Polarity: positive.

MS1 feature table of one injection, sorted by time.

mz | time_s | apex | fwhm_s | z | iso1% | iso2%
102.088 | 1043 | 6.6e1 | 9 | - | - | -
954.714 | 1043 | 4.0e1 | 5 | - | - | -
629.531 | 1043 | 9.7e1 | 7 | - | - | -
630.591 | 1043 | 9.7e1 | 9 | - | - | -
953.687 | 1043 | 7.3e1 | 4 | - | - | -
644.616 | 1043 | 7.0e1 | 4 | - | - | -
612.180 | 1043 | 7.0e1 | 7 | - | - | -
595.489 | 1043 | 6.7e1 | 4 | - | - | -
512.519 | 1043 | 6.5e1 | 8 | - | - | -
948.741 | 1043 | 6.1e1 | 4 | 1 | 74 | -
660.502 | 1043 | 5.7e1 | 7 | - | - | -
661.645 | 1043 | 5.5e1 | 4 | - | - | -
611.195 | 1043 | 4.6e1 | 19 | - | - | -
758.606 | 1043 | 4.5e1 | 6 | - | - | -
597.511 | 1044 | 9.8e1 | 8 | - | - | -
948.722 | 1044 | 7.1e1 | 5 | - | - | -
611.517 | 1044 | 6.8e1 | 4 | - | - | -
581.476 | 1044 | 6.0e1 | 8 | - | - | -
694.726 | 1044 | 4.3e1 | 5 | - | - | -
613.173 | 1044 | 4.2e1 | 3 | - | - | -
541.551 | 1044 | 3.9e1 | 4 | - | - | -
415.304 | 1044 | 1.1e2 | 18 | - | - | -
492.447 | 1044 | 1.0e2 | 27 | - | - | -
657.557 | 1044 | 9.6e1 | 5 | - | - | -
477.413 | 1044 | 9.6e1 | 16 | - | - | -
626.550 | 1044 | 9.5e1 | 4 | - | - | -
526.528 | 1044 | 9.4e1 | 3 | - | - | -
639.548 | 1044 | 8.1e1 | 4 | - | - | -
217.103 | 1044 | 8.0e1 | 5 | - | - | -
420.342 | 1044 | 6.1e1 | 7 | - | - | -
498.509 | 1044 | 5.7e1 | 16 | - | - | -
800.667 | 1044 | 4.9e1 | 5 | - | - | -
770.647 | 1044 | 4.3e1 | 8 | - | - | -
629.545 | 1045 | 1.1e2 | 9 | - | - | -
491.430 | 1045 | 1.1e2 | 15 | - | - | -
475.395 | 1045 | 1.0e2 | 19 | - | - | -
555.463 | 1045 | 8.7e1 | 10 | - | - | -
423.353 | 1045 | 8.4e1 | 14 | - | - | -
909.663 | 1045 | 7.8e1 | 6 | - | - | -
397.345 | 1045 | 7.8e1 | 25 | - | - | -
596.502 | 1045 | 7.4e1 | 4 | - | - | -
447.368 | 1045 | 7.2e1 | 4 | - | - | -
435.366 | 1045 | 6.4e1 | 16 | - | - | -
707.507 | 1045 | 6.3e1 | 3 | - | - | -
610.189 | 1045 | 6.1e1 | 9 | - | - | -
336.291 | 1045 | 5.5e1 | 4 | - | - | -
402.297 | 1045 | 5.0e1 | 3 | - | - | -
495.455 | 1045 | 1.0e2 | 8 | - | - | -
537.511 | 1045 | 9.9e1 | 8 | - | - | -
643.553 | 1045 | 9.3e1 | 8 | - | - | -
905.701 | 1045 | 7.4e1 | 7 | - | - | -
918.701 | 1045 | 3.8e1 | 4 | - | - | -
444.343 | 1045 | 3.7e1 | 3 | - | - | -
103.959 | 1045 | 3.5e1 | 4 | - | - | -
546.487 | 1046 | 1.1e2 | 7 | - | - | -
616.569 | 1046 | 1.0e2 | 5 | - | - | -
494.456 | 1046 | 1.0e2 | 12 | - | - | -
688.547 | 1046 | 1.0e2 | 4 | - | - | -
659.538 | 1046 | 1.0e2 | 7 | - | - | -
626.562 | 1046 | 9.9e1 | 5 | - | - | -
408.355 | 1046 | 9.8e1 | 7 | - | - | -
865.638 | 1046 | 9.4e1 | 6 | - | - | -
515.430 | 1046 | 9.1e1 | 10 | - | - | -
439.398 | 1046 | 7.6e1 | 3 | - | - | -
874.685 | 1046 | 5.5e1 | 5 | - | - | -
881.616 | 1046 | 4.8e1 | 4 | - | - | -
416.307 | 1046 | 3.8e1 | 4 | - | - | -
718.724 | 1046 | 3.8e1 | 4 | - | - | -
599.518 | 1046 | 1.1e2 | 17 | - | - | -
712.626 | 1046 | 9.4e1 | 5 | - | - | -
555.455 | 1046 | 8.8e1 | 6 | - | - | -
668.584 | 1046 | 8.6e1 | 5 | - | - | -
490.424 | 1046 | 8.2e1 | 6 | - | - | -
740.637 | 1046 | 8.2e1 | 4 | - | - | -
690.689 | 1046 | 6.6e1 | 7 | - | - | -
725.627 | 1046 | 5.4e1 | 12 | - | - | -
666.690 | 1046 | 5.4e1 | 7 | - | - | -
354.292 | 1046 | 4.6e1 | 4 | - | - | -
215.129 | 1046 | 4.4e1 | 12 | - | - | -
509.476 | 1047 | 1.1e2 | 12 | - | - | -
449.386 | 1047 | 9.5e1 | 5 | - | - | -
821.593 | 1047 | 8.6e1 | 5 | - | - | -
504.444 | 1047 | 8.1e1 | 5 | - | - | -
417.308 | 1047 | 7.7e1 | 5 | - | - | -
500.416 | 1047 | 7.7e1 | 6 | - | - | -
747.575 | 1047 | 6.7e1 | 15 | - | - | -
474.386 | 1047 | 5.6e1 | 10 | - | - | -
473.372 | 1047 | 1.1e2 | 10 | - | - | -
596.609 | 1047 | 1.0e2 | 5 | - | - | -
391.291 | 1047 | 9.7e1 | 22 | - | - | -
477.417 | 1047 | 9.6e1 | 5 | - | - | -
726.629 | 1047 | 9.0e1 | 3 | - | - | -
488.401 | 1047 | 8.1e1 | 12 | - | - | -
405.322 | 1047 | 6.6e1 | 10 | - | - | -
422.373 | 1047 | 6.6e1 | 4 | - | - | -
837.593 | 1047 | 6.5e1 | 4 | - | - | -
575.415 | 1047 | 5.5e1 | 8 | - | - | -
569.579 | 1047 | 5.0e1 | 4 | - | - | -
719.568 | 1047 | 4.6e1 | 4 | - | - | -
398.371 | 1047 | 3.5e1 | 4 | - | - | -
532.473 | 1048 | 1.1e2 | 23 | - | - | -
506.463 | 1048 | 9.7e1 | 6 | - | - | -
583.491 | 1048 | 9.0e1 | 6 | - | - | -
772.247 | 1048 | 8.5e1 | 16 | - | - | -
724.640 | 1048 | 5.4e1 | 3 | - | - | -
514.428 | 1048 | 5.3e1 | 5 | - | - | -
675.652 | 1048 | 4.4e1 | 3 | - | - | -
487.384 | 1048 | 1.1e2 | 9 | - | - | -
777.574 | 1048 | 1.1e2 | 6 | - | - | -
786.634 | 1048 | 9.6e1 | 3 | 1 | 51 | 58
499.407 | 1048 | 9.4e1 | 12 | - | - | -
644.607 | 1048 | 9.3e1 | 12 | - | - | -
490.433 | 1048 | 7.1e1 | 4 | - | - | -
697.587 | 1048 | 6.0e1 | 6 | - | - | -
788.616 | 1048 | 5.1e1 | 5 | - | - | -
760.586 | 1048 | 4.6e1 | 3 | - | - | -
549.357 | 1048 | 3.5e1 | 3 | - | - | -
543.449 | 1049 | 1.0e2 | 6 | - | - | -
501.407 | 1049 | 8.9e1 | 7 | - | - | -
453.409 | 1049 | 8.0e1 | 4 | - | - | -
512.511 | 1049 | 7.6e1 | 7 | - | - | -
595.505 | 1049 | 7.2e1 | 4 | - | - | -
737.592 | 1049 | 5.8e1 | 4 | - | - | -
536.177 | 1049 | 3.2e1 | 3 | - | - | -
582.595 | 1049 | 1.1e2 | 7 | - | - | -
688.210 | 1049 | 9.9e1 | 9 | - | - | -
558.494 | 1049 | 8.2e1 | 6 | - | - | -
435.373 | 1049 | 6.1e1 | 11 | - | - | -
774.608 | 1049 | 5.8e1 | 8 | - | - | -
756.641 | 1049 | 5.7e1 | 8 | - | - | -
704.544 | 1049 | 5.6e1 | 3 | - | - | -
413.280 | 1049 | 5.4e1 | 8 | - | - | -
444.349 | 1049 | 5.0e1 | 5 | - | - | -
645.625 | 1049 | 4.3e1 | 5 | - | - | -
540.545 | 1050 | 1.1e2 | 9 | - | - | -
742.623 | 1050 | 1.0e2 | 4 | - | - | -
491.424 | 1050 | 9.9e1 | 4 | - | - | -
480.444 | 1050 | 9.8e1 | 13 | - | - | -
544.473 | 1050 | 9.6e1 | 11 | - | - | -
761.223 | 1050 | 7.8e1 | 18 | - | - | -
749.541 | 1050 | 6.7e1 | 5 | - | - | -
774.246 | 1050 | 6.4e1 | 11 | - | - | -
422.366 | 1050 | 6.1e1 | 6 | - | - | -
773.251 | 1050 | 5.9e1 | 9 | - | - | -
487.382 | 1050 | 1.1e2 | 6 | - | - | -
479.425 | 1050 | 1.1e2 | 38 | - | - | -
465.408 | 1050 | 1.0e2 | 11 | - | - | -
380.330 | 1050 | 9.6e1 | 27 | - | - | -
515.421 | 1050 | 9.3e1 | 5 | - | - | -
443.333 | 1050 | 8.5e1 | 8 | - | - | -
516.434 | 1050 | 8.4e1 | 5 | - | - | -
411.356 | 1050 | 7.2e1 | 18 | - | - | -
567.466 | 1050 | 6.8e1 | 6 | - | - | -
768.668 | 1050 | 5.5e1 | 3 | - | - | -
322.299 | 1050 | 5.0e1 | 5 | - | - | -
680.707 | 1050 | 4.3e1 | 5 | - | - | -
467.418 | 1051 | 1.1e2 | 3 | - | - | -
703.554 | 1051 | 1.1e2 | 8 | - | - | -
657.566 | 1051 | 9.8e1 | 5 | - | - | -
598.524 | 1051 | 8.9e1 | 2 | - | - | -
705.532 | 1051 | 8.8e1 | 9 | - | - | -
746.589 | 1051 | 8.4e1 | 7 | - | - | -
682.601 | 1051 | 8.0e1 | 7 | - | - | -
617.488 | 1051 | 7.9e1 | 4 | - | - | -
526.537 | 1051 | 7.6e1 | 7 | - | - | -
713.617 | 1051 | 6.4e1 | 4 | - | - | -
644.502 | 1051 | 6.1e1 | 5 | - | - | -
102.090 | 1051 | 5.9e1 | 15 | - | - | -
433.348 | 1051 | 5.7e1 | 12 | - | - | -
291.254 | 1051 | 5.4e1 | 18 | - | - | -
774.620 | 1051 | 5.2e1 | 4 | - | - | -
597.615 | 1051 | 3.9e1 | 5 | - | - | -
427.400 | 1051 | 3.8e1 | 4 | - | - | -
569.590 | 1051 | 3.6e1 | 7 | - | - | -
655.557 | 1051 | 8.8e1 | 12 | - | - | -
417.315 | 1051 | 7.3e1 | 7 | - | - | -
516.443 | 1051 | 7.1e1 | 6 | - | - | -
671.585 | 1051 | 6.8e1 | 4 | - | - | -
395.339 | 1051 | 6.8e1 | 17 | - | - | -
402.296 | 1051 | 6.6e1 | 20 | - | - | -
638.659 | 1051 | 6.6e1 | 7 | - | - | -
486.387 | 1051 | 6.2e1 | 7 | - | - | -
704.707 | 1051 | 6.0e1 | 10 | - | - | -
689.204 | 1051 | 4.6e1 | 7 | - | - | -
679.688 | 1051 | 4.6e1 | 5 | - | - | -
470.469 | 1051 | 3.8e1 | 5 | - | - | -
645.510 | 1052 | 1.1e2 | 5 | - | - | -
519.461 | 1052 | 1.1e2 | 4 | - | - | -
721.576 | 1052 | 9.8e1 | 8 | - | - | -
701.219 | 1052 | 8.4e1 | 3 | 1 | 56 | -
497.479 | 1052 | 7.8e1 | 4 | - | - | -
526.528 | 1052 | 7.5e1 | 11 | - | - | -
595.597 | 1052 | 7.3e1 | 18 | - | - | -
658.631 | 1052 | 7.1e1 | 3 | - | - | -
539.436 | 1052 | 5.3e1 | 7 | - | - | -
583.609 | 1052 | 4.7e1 | 5 | - | - | -
616.578 | 1052 | 1.1e2 | 7 | - | - | -
669.573 | 1052 | 7.9e1 | 6 | - | - | -
690.686 | 1052 | 7.4e1 | 4 | - | - | -
711.601 | 1052 | 7.3e1 | 8 | - | - | -
